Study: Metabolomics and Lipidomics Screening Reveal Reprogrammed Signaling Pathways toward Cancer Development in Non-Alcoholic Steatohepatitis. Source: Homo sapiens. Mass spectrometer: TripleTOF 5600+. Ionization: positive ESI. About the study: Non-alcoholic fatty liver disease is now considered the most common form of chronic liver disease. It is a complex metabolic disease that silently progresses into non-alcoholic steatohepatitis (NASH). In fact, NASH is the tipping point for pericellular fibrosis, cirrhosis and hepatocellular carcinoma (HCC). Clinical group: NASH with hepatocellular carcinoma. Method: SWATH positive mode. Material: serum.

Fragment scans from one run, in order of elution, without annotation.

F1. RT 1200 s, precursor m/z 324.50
197.928 100
285.242 65
317.116 30
304.303 27
147.080 25
281.249 24
96.949 22
303.254 21
211.204 21
321.244 18

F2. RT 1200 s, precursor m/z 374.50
331.261 100
371.293 78
199.924 65
349.272 65
149.023 45
351.929 38
333.276 32
367.279 25
355.071 24
372.294 23

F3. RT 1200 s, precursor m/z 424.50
371.294 100
406.266 54
413.339 53
389.306 39
403.336 36
405.237 34
372.298 32
373.274 32
397.300 30
407.326 29

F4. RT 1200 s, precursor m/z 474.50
466.329 100
463.338 82
445.333 74
465.354 74
447.347 66
467.341 57
431.344 52
429.334 51
449.356 51
413.338 41

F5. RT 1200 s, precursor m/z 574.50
551.387 100
550.382 89
550.627 81
567.333 81
559.468 55
552.396 51
562.316 49
571.335 41
553.404 40
559.386 39

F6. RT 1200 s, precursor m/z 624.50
619.480 100
610.187 92
621.400 82
615.437 73
611.348 66
617.453 60
355.069 58
605.378 50
611.194 47
616.442 44

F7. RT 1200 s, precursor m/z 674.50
665.426 100
666.439 77
656.496 76
661.421 39
663.429 38
653.442 35
657.493 33
655.381 32
667.452 28
658.505 28

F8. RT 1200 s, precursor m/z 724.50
703.578 100
184.074 82
704.582 53
709.455 40
710.460 20
702.539 16
705.581 16
707.460 13
701.558 10
711.443 9

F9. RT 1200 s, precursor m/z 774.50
184.072 100
753.473 89
767.494 82
756.562 74
759.511 59
307.262 43
768.491 39
757.550 38
769.500 35
758.551 35

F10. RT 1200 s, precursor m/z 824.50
803.511 100
811.507 94
804.017 93
806.566 89
818.507 85
804.543 81
307.261 72
819.501 69
820.579 68
807.554 46

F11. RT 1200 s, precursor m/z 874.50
869.561 100
870.549 54
855.539 53
870.062 49
864.620 38
856.555 38
867.482 36
857.533 35
871.053 31
868.477 31

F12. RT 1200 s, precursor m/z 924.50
906.670 100
922.666 89
913.583 65
908.659 65
907.686 59
912.636 59
914.589 50
627.537 42
908.249 40
914.097 39

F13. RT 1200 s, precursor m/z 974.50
957.038 100
969.088 67
957.612 63
966.695 58
972.194 54
958.578 52
959.492 48
958.121 48
526.269 46
967.651 46

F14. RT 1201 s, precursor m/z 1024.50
1001.578 100
1022.541 87
1019.586 72
1009.527 70
1017.646 65
1007.884 65
1007.633 65
1013.495 59
1006.641 58
1001.074 58

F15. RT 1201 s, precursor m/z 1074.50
563.209 100
1069.615 98
1064.819 90
1069.808 87
1066.646 87
1055.725 79
1059.591 73
1063.729 73
1070.651 73
1068.001 72

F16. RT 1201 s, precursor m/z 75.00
59.047 100
69.043 17
53.001 13
61.027 10
60.049 8
53.036 7
56.043 4

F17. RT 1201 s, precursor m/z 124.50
118.085 100
58.064 59
59.048 45
65.039 31
121.030 25
122.094 16
59.069 15
73.065 13
77.041 12
91.051 12

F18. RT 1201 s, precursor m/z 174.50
158.155 100
149.025 47
135.047 27
135.110 18
73.066 17
170.097 16
163.123 14
159.158 14
162.110 14
121.091 13

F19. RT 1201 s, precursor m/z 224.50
149.024 100
205.159 99
159.066 33
219.171 22
217.109 21
206.162 21
220.184 17
91.054 15
175.145 15
145.101 15

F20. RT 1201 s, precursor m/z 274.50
149.024 100
150.028 13
205.089 7
256.302 5

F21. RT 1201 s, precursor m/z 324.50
197.929 100
285.245 49
317.117 36
304.300 28
281.251 27
321.242 26
309.242 23
301.142 19
211.205 19
147.080 18

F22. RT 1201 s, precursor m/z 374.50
331.266 100
199.926 92
349.274 66
371.296 60
351.929 48
201.923 42
149.025 39
332.269 32
323.902 28
319.266 28

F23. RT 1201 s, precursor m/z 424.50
371.296 100
413.338 60
406.270 59
389.327 59
405.238 48
387.321 42
373.281 41
223.168 36
391.289 35
421.319 34

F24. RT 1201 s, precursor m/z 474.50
466.334 100
463.343 95
445.336 68
447.347 65
465.359 60
449.362 58
429.338 53
467.346 52
431.353 45
427.322 43

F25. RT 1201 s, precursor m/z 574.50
551.383 100
550.385 91
550.623 90
567.333 81
571.343 66
559.468 61
552.392 60
562.326 55
563.331 52
553.400 49

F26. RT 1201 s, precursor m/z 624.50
619.490 100
610.188 80
621.412 73
617.455 71
355.072 53
611.187 53
615.447 52
600.469 51
601.475 44
612.188 44

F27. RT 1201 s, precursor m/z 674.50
665.428 100
666.449 73
656.495 69
653.435 48
663.431 47
657.496 39
667.449 38
661.417 33
184.076 33
655.394 32

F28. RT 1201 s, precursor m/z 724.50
703.574 100
184.074 75
704.576 49
709.453 41
710.451 23
702.537 19
711.453 15
705.584 14
722.513 11
707.475 10

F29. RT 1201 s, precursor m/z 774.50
753.480 100
184.073 96
768.491 87
756.553 75
767.501 65
759.499 56
759.997 45
757.555 45
307.264 37
752.508 34

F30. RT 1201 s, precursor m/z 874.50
869.561 100
855.556 96
864.632 75
858.529 52
870.064 51
856.554 51
861.533 50
868.495 49
870.575 46
307.268 36
